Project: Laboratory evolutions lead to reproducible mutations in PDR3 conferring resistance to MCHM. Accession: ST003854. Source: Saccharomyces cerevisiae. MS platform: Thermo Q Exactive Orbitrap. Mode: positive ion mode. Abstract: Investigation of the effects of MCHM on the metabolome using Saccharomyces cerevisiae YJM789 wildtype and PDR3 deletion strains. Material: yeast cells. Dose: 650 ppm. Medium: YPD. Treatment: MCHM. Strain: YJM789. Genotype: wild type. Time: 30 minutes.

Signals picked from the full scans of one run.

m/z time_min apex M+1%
174.076 4.08 4.1e4 -
227.128 4.09 8.4e4 -
151.112 4.09 5.7e4 -
255.196 4.09 5.6e4 -
163.133 4.09 4.3e4 -
369.352 4.10 2.4e5 32
345.154 4.10 8.0e4 -
392.288 4.10 7.3e4 -
446.254 4.10 6.4e4 -
419.316 4.10 5.4e4 -
127.076 4.10 5.2e4 -
269.138 4.10 5.0e4 -
131.071 4.10 4.8e4 -
253.180 4.10 4.8e4 -
305.137 4.12 6.5e4 -
303.144 4.13 1.4e5 -
537.536 4.13 6.4e4 -
369.226 4.13 5.5e4 -
83.072 4.14 3.1e5 -
373.186 4.14 3.0e5 30
89.060 4.14 5.6e4 -
255.232 4.14 5.5e4 -
289.154 4.14 5.2e4 -
275.258 4.16 1.9e5 -
285.133 4.16 1.1e5 -
199.170 4.16 7.1e4 -
209.154 4.16 6.1e4 -
215.092 4.16 4.7e4 -
137.133 4.16 4.5e4 -
83.064 4.17 9.2e5 -
61.049 4.17 1.7e5 -
233.079 4.17 7.7e4 -
191.164 4.17 5.5e4 -
129.128 4.17 5.4e4 -
745.364 4.17 5.2e4 -
114.074 4.20 7.8e4 -
195.102 4.21 7.0e4 -
245.137 4.22 7.2e4 -
247.177 4.22 6.3e4 -
489.320 4.22 4.9e4 -
474.307 4.24 6.4e4 -
308.280 4.24 5.6e4 -
226.181 4.24 5.0e4 -
229.166 4.25 3.2e5 -
83.039 4.25 6.1e4 -
177.135 4.25 5.4e4 -
291.253 4.25 5.2e4 -
399.272 4.25 5.1e4 -
547.361 4.25 4.6e4 -
265.112 4.26 1.2e5 -
326.342 4.26 6.1e4 -
322.186 4.26 5.5e4 -
267.160 4.26 5.5e4 -
211.133 4.29 7.6e4 -
133.106 4.29 6.2e4 -
167.107 4.29 6.1e4 -
169.123 4.29 4.4e4 -
89.072 4.30 9.6e4 -
473.345 4.30 5.5e4 -
145.097 4.30 5.3e4 -
89.060 4.33 5.0e4 -
318.228 4.33 4.9e4 -
358.223 4.34 5.5e4 -
59.050 4.34 5.2e4 -
83.064 4.36 3.7e5 -
338.317 4.36 5.1e4 -
195.088 4.37 6.4e4 -
114.103 4.37 5.2e4 -
157.098 4.37 5.2e4 -
123.092 4.37 4.4e4 -
454.301 4.38 4.8e4 -
270.192 4.38 4.5e4 -
382.244 4.40 6.1e4 -
111.081 4.40 5.9e4 -
224.186 4.40 5.3e4 -
250.094 4.41 7.2e4 -
116.082 4.41 5.8e4 -
120.056 4.41 5.7e4 -
145.097 4.41 5.5e4 -
279.093 4.42 7.6e4 -
113.084 4.42 5.4e4 -
604.333 4.42 5.2e4 -
57.071 4.42 4.5e4 -
80.994 4.44 1.0e5 -
258.110 4.44 8.4e4 -
138.103 4.44 8.2e4 -
118.082 4.44 8.2e4 -
137.108 4.44 6.8e4 -
118.091 4.44 6.3e4 -
125.071 4.44 6.0e4 -
137.046 4.44 6.0e4 -
237.149 4.44 4.7e4 -
61.043 4.45 7.3e4 -
421.263 4.45 6.9e4 -
406.353 4.45 5.7e4 -
129.086 4.45 5.6e4 -
119.061 4.46 5.8e4 -
119.086 4.48 7.0e4 -
401.267 4.49 6.3e4 -
267.160 4.49 5.9e4 -
160.133 4.49 5.7e4 -
57.070 4.49 5.0e4 -
450.306 4.50 4.7e4 -
226.180 4.52 5.3e4 -
143.082 4.53 5.2e4 -
384.347 4.54 6.6e4 -
122.082 4.54 5.8e4 -
284.295 4.56 7.2e4 -
408.223 4.56 6.8e4 -
446.254 4.56 5.7e4 -
460.290 4.56 5.7e4 -
614.484 4.56 5.6e4 -
398.239 4.56 5.6e4 -
452.322 4.56 5.4e4 -
469.393 4.56 4.8e4 -
369.226 4.57 6.7e4 -
352.306 4.57 6.7e4 -
193.145 4.60 8.5e4 -
522.328 4.60 6.4e4 -
256.264 4.61 7.4e4 -
60.046 4.61 6.6e4 -
492.317 4.61 5.9e4 -
119.086 4.64 6.6e4 -
119.061 4.66 6.0e4 -
57.071 4.66 5.4e4 -
159.124 4.66 5.4e4 -
61.048 4.68 1.5e5 -
80.994 4.68 1.0e5 -
158.041 4.68 7.8e4 -
195.088 4.68 6.5e4 -
137.108 4.68 6.5e4 -
126.128 4.68 5.3e4 -
492.281 4.69 6.4e4 -
129.086 4.69 5.3e4 -
223.118 4.69 5.1e4 -
506.297 4.70 6.3e4 -
322.186 4.70 6.3e4 -
351.294 4.70 5.5e4 -
443.335 4.70 5.3e4 -
237.149 4.70 5.3e4 -
396.332 4.72 5.0e4 -
428.249 4.73 4.5e4 -
89.060 4.74 5.6e4 -
103.125 4.76 6.9e4 -
421.317 4.78 5.6e4 -
241.143 4.78 5.4e4 -
267.160 4.78 4.8e4 -
338.218 4.84 6.1e4 -
603.466 4.84 5.9e4 -
102.125 4.88 1.2e5 -
537.536 4.88 4.9e4 -
344.243 4.89 6.7e4 -
282.299 4.89 5.8e4 -
145.097 4.89 5.6e4 -
344.207 4.89 5.3e4 -
102.132 4.90 1.1e5 -
98.097 4.90 5.2e4 -
152.107 4.93 6.1e4 -
